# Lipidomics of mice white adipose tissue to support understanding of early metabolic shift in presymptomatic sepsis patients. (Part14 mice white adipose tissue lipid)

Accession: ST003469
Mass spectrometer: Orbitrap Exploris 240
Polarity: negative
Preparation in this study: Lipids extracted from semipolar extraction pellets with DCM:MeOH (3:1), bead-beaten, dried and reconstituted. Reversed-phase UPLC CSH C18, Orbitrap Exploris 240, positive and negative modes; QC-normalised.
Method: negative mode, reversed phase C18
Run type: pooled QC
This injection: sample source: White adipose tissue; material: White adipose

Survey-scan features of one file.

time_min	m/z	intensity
2.42	732.067	2.6e6
2.42	522.083	2.0e6
2.42	297.047	9.6e5
2.42	1135.222	7.9e5
2.42	221.889	6.5e5
2.42	1133.221	6.2e5
2.42	582.048	5.0e5
2.42	737.094	4.8e5
2.42	408.161	4.8e5
2.43	734.098	1.0e6
2.43	816.021	7.9e5
2.43	1344.204	7.8e5
2.44	785.092	2.4e6
2.44	599.059	1.7e6
2.44	415.093	9.7e5
2.44	652.044	8.0e5
2.44	571.111	6.3e5
2.46	805.993	9.4e5
2.46	601.059	7.3e5
2.46	595.096	5.1e5
2.46	818.021	4.0e5
2.46	581.140	2.6e5
2.46	904.263	2.6e5
2.47	623.090	2.3e6
2.47	642.014	1.3e6
2.47	680.057	1.2e6
2.47	599.009	4.2e5
2.47	797.962	3.7e5
2.47	654.043	3.5e5
2.47	795.964	3.4e5
2.48	631.986	5.5e5
2.49	577.084	1.9e6
2.49	596.009	1.8e6
2.49	587.978	7.1e5
2.50	585.981	7.8e5
2.52	547.092	8.5e5
2.52	566.017	5.7e5
2.52	759.073	4.0e5
2.52	788.026	3.9e5
2.52	576.046	3.4e5
2.52	555.988	3.3e5
2.53	777.997	4.9e5
2.53	419.180	4.0e5
2.53	586.982	3.6e5
2.55	710.049	5.3e5
2.55	700.020	5.0e5
2.55	711.074	4.3e5
2.55	681.096	3.7e5
2.55	740.024	3.0e5
2.56	729.995	6.1e5
2.56	532.341	3.9e5
2.56	774.039	3.2e5
2.60	625.984	2.1e6
2.60	615.955	1.5e6
2.60	619.950	4.9e5
2.60	579.061	3.6e5
2.60	640.037	2.7e5
2.61	636.012	8.1e5
2.63	547.092	6.8e5
2.63	566.017	4.5e5
2.65	680.057	8.9e5
2.66	491.090	3.9e5
2.66	466.090	3.6e5
2.67	785.093	1.7e6
2.67	734.095	4.6e5
2.67	707.076	4.0e5
2.67	717.104	2.9e5
2.67	816.021	2.8e5
2.69	465.304	1.1e6
2.69	805.993	8.8e5
2.69	795.964	4.9e5
2.69	833.073	4.4e5
2.69	788.070	3.7e5
2.69	789.066	3.5e5
2.69	841.969	2.6e5
2.74	438.139	7.4e5
2.74	474.116	4.6e5
2.76	716.033	2.8e5
2.78	210.950	5.8e5
2.78	205.840	4.4e5
2.79	256.955	4.7e5
2.79	547.092	3.8e5
2.80	419.180	2.7e5
2.81	680.057	2.0e6
2.81	660.000	1.4e6
2.81	663.995	4.9e5
2.83	207.837	4.0e5
2.84	221.842	4.3e5
2.85	219.845	6.0e5
2.85	729.995	3.1e5
2.89	729.119	1.4e6
2.89	771.992	9.3e5
2.89	769.995	7.6e5
2.89	804.058	6.0e5
2.90	757.027	4.0e5
2.91	1314.198	1.0e6
2.91	767.154	4.7e5
2.91	699.049	4.1e5
2.91	776.105	3.8e5
2.91	699.123	3.4e5
2.92	203.087	2.3e6
2.92	635.151	1.9e6
2.92	709.078	9.4e5
2.92	203.074	9.1e5
2.92	285.065	7.3e5
2.92	201.071	6.7e5
2.92	797.028	3.8e5
2.92	697.127	3.6e5
2.92	357.085	3.6e5
2.92	339.075	3.3e5
2.92	234.761	3.2e5
2.93	317.071	1.7e6
2.93	433.102	1.4e6
2.93	359.083	1.1e6
2.93	680.158	9.4e5
2.93	315.057	6.8e5
2.93	1271.230	4.9e5
2.93	689.138	4.5e5
2.93	793.111	4.4e5
2.93	700.050	4.2e5
2.93	672.149	4.1e5
2.93	634.153	3.8e5
2.93	823.064	3.7e5
2.93	502.859	2.9e5
2.94	225.025	2.5e6
2.94	731.065	8.6e5
2.94	732.066	7.4e5
2.94	738.081	5.5e5
2.94	522.084	5.0e5
2.94	391.091	3.8e5
2.94	509.119	3.6e5
2.94	884.033	3.6e5
2.94	754.036	3.1e5
2.95	581.140	1.1e6
2.95	521.082	8.9e5
2.95	732.023	4.4e5
2.96	730.120	5.1e5
2.96	1270.230	4.3e5
2.96	1315.196	4.2e5
2.96	822.063	4.0e5
2.96	434.871	2.6e5
2.97	794.029	7.7e5
2.97	770.996	4.1e5
2.98	775.105	5.1e5
2.98	742.052	4.3e5
2.98	752.081	3.4e5
2.98	805.058	3.0e5
2.98	750.043	2.8e5
2.99	991.418	3.9e5
3.00	655.068	1.5e6
3.00	954.281	1.3e6
3.00	656.068	1.0e6
3.00	518.142	8.7e5
3.00	964.310	7.0e5
3.00	520.139	6.2e5
3.00	701.074	3.3e5
3.00	702.075	2.7e5
3.02	935.356	6.4e5
3.02	631.078	5.7e5
3.02	486.159	4.4e5
3.03	505.051	2.2e6
3.03	502.223	1.8e6
3.03	473.270	1.3e6
3.03	792.124	8.2e5
3.03	445.275	5.0e5
3.03	1145.591	4.5e5
3.03	393.278	4.5e5
3.04	311.169	1.6e6
3.04	325.184	1.5e6
3.04	421.226	1.0e6
3.04	791.123	1.0e6
3.04	339.200	8.7e5
3.04	219.892	6.8e5
3.04	297.153	6.7e5
3.04	219.845	6.2e5
3.04	467.190	5.0e5
3.04	265.148	4.7e5
3.04	221.842	4.1e5
3.04	677.424	3.7e5
3.04	610.390	3.5e5
3.04	277.184	3.5e5
3.04	320.886	3.2e5
3.04	231.932	2.7e5
3.05	206.973	2.4e6
3.05	426.103	2.1e6
3.05	355.158	1.2e6
3.05	420.068	1.1e6
3.05	431.032	9.4e5
3.05	440.155	9.0e5
3.05	594.395	8.8e5
3.05	374.132	8.5e5
3.05	446.160	7.3e5
3.05	476.085	7.2e5
3.05	235.926	6.6e5
3.05	417.207	6.3e5
3.05	221.889	6.1e5
3.05	436.132	5.9e5
3.05	255.233	5.8e5
3.05	442.151	5.3e5
3.05	215.868	5.0e5
3.05	229.921	4.8e5
3.05	225.897	4.0e5
3.05	636.338	3.7e5
3.05	217.865	3.7e5
3.05	239.949	3.7e5
3.05	221.025	3.6e5
3.05	627.442	3.5e5
3.05	282.995	3.5e5
3.05	231.918	3.4e5
3.05	656.395	3.1e5
3.05	450.184	3.1e5
3.05	389.212	2.9e5
3.05	646.367	2.9e5
3.05	291.200	2.8e5
3.05	205.840	2.8e5
3.06	207.837	2.9e5
3.07	523.061	4.4e5
3.08	384.161	3.9e5
3.08	659.026	2.8e5
3.10	744.047	2.5e6
3.10	754.075	1.8e6
3.10	756.075	7.8e5
3.10	571.111	4.7e5
3.10	210.950	3.5e5
3.10	729.995	3.0e5
3.10	256.955	2.7e5
3.10	709.096	2.6e5
3.11	520.139	1.9e6
3.12	701.073	4.9e5
3.13	808.572	1.0e6
3.13	457.226	5.8e5
3.13	700.168	3.3e5
3.13	415.115	2.7e5
3.14	717.105	1.9e6
3.14	304.914	1.8e6
3.14	570.211	6.4e5
3.14	440.888	5.2e5
3.14	632.181	5.0e5
3.14	772.453	5.0e5
3.14	372.901	3.8e5
3.14	248.900	2.9e5
3.15	473.270	2.7e6
3.15	393.277	2.5e6
3.15	421.226	2.3e6
3.15	297.153	2.2e6
3.15	502.223	2.0e6
3.15	791.582	1.9e6
3.15	265.148	1.1e6
3.15	277.184	1.0e6
3.15	293.179	7.1e5
3.15	1470.180	6.7e5
3.15	288.936	6.5e5
3.15	309.174	6.4e5
3.15	843.489	6.0e5
3.15	249.978	5.9e5
3.15	305.216	5.3e5
3.15	841.489	4.8e5
3.15	445.275	4.6e5
3.15	523.252	4.3e5
3.15	310.931	4.2e5
3.15	353.200	4.0e5
3.15	403.306	3.9e5
3.15	738.473	3.9e5
3.15	790.586	3.6e5
3.15	739.566	3.5e5
3.15	840.489	3.5e5
3.15	677.138	3.4e5
3.15	837.490	3.2e5
3.15	397.226	3.2e5
3.15	1081.904	3.1e5
3.15	231.932	3.0e5
3.15	639.556	2.9e5
3.15	378.918	2.8e5
3.15	780.520	2.6e5
3.15	868.430	2.6e5
3.17	281.249	2.6e6
3.17	731.065	2.2e6
3.17	291.200	7.9e5
3.17	821.115	7.4e5
3.17	242.943	7.4e5
3.17	447.063	5.9e5
3.17	472.176	5.3e5
3.17	625.166	5.3e5
3.17	803.105	3.8e5
3.17	225.008	3.5e5
3.17	804.106	3.3e5
3.17	337.205	2.9e5
3.17	805.103	2.7e5
3.17	417.112	2.6e5
3.18	581.048	5.5e5
3.18	809.576	5.3e5
3.18	709.520	3.6e5
3.18	609.151	3.3e5
3.19	597.078	2.2e6
3.19	442.090	1.7e6
3.19	299.026	1.6e6
3.19	371.066	1.5e6
3.19	492.194	1.3e6
3.19	381.174	1.3e6
3.19	669.120	6.6e5
3.19	522.135	4.9e5
3.19	443.223	3.9e5
3.19	221.889	2.7e5
3.20	519.104	8.6e5
3.20	452.119	5.1e5
3.20	777.071	4.7e5
3.20	486.159	4.6e5
3.20	454.116	4.4e5
3.20	707.076	3.9e5
3.20	881.083	3.3e5
3.20	480.170	3.1e5
3.20	215.869	2.8e5
3.20	400.147	2.6e5
3.21	518.142	1.6e6
3.21	785.092	6.1e5
3.21	631.078	5.0e5
3.21	357.013	3.9e5
3.21	219.846	3.3e5
3.21	410.176	2.8e5
3.22	755.076	4.9e5
3.23	665.137	1.6e6
3.23	684.059	9.4e5
3.24	670.118	4.5e5
3.24	676.027	4.0e5
3.25	463.095	2.6e6
3.25	593.122	2.5e6
3.25	735.996	1.8e6
3.25	589.070	9.7e5
3.25	1202.187	9.6e5
3.25	1200.190	7.8e5
3.25	201.071	6.1e5
3.25	539.093	5.3e5
3.25	639.128	4.5e5
3.26	491.090	2.6e6
3.26	203.074	8.6e5
3.26	513.072	7.8e5
3.26	608.138	7.1e5
3.26	508.122	5.7e5
3.26	463.114	5.7e5
3.26	227.495	5.0e5
3.27	663.994	2.0e6
3.27	461.116	1.8e6
3.27	1125.187	1.6e6
3.27	1124.187	1.4e6
3.27	462.116	1.0e6
3.27	607.137	8.7e5
3.27	625.031	7.8e5
3.27	678.061	6.5e5
3.27	722.008	4.4e5
3.27	658.003	3.3e5
3.27	419.051	3.1e5
3.29	598.130	1.4e6
3.29	668.033	9.0e5
3.29	848.057	7.7e5
3.29	730.039	6.6e5
3.29	720.009	6.5e5
3.29	623.109	4.3e5
3.29	683.007	3.6e5
3.29	627.028	3.1e5
3.30	595.100	1.8e6
3.30	650.131	6.3e5
3.30	750.043	3.2e5
3.30	873.162	3.1e5
3.31	746.046	1.7e6
3.31	734.018	1.5e6
3.31	649.129	9.2e5
3.31	645.131	7.5e5
3.32	745.117	2.6e6
3.32	655.068	1.4e6
3.32	754.075	1.2e6
3.32	224.027	1.1e6
3.32	225.025	7.1e5
3.32	225.008	4.0e5
3.32	625.166	3.5e5
3.32	881.083	3.4e5
3.32	701.077	2.6e5
3.33	219.845	6.1e5
3.33	299.044	4.9e5
3.33	210.950	4.0e5
3.33	256.955	3.7e5
3.33	205.840	3.6e5
3.33	207.837	3.2e5
3.33	221.842	3.2e5
3.33	468.105	2.8e5
3.33	885.114	2.7e5
3.33	506.052	2.6e5
3.34	803.105	2.3e6
3.34	935.109	7.5e5
3.34	523.061	6.1e5
3.34	777.070	5.6e5
3.34	858.090	4.7e5
3.34	857.093	4.5e5
3.34	730.085	4.1e5
3.34	867.121	3.8e5
3.34	215.868	3.2e5
3.34	884.115	2.9e5
3.34	966.038	2.8e5
3.34	939.087	2.8e5
3.35	707.076	1.6e6
3.35	734.097	8.3e5
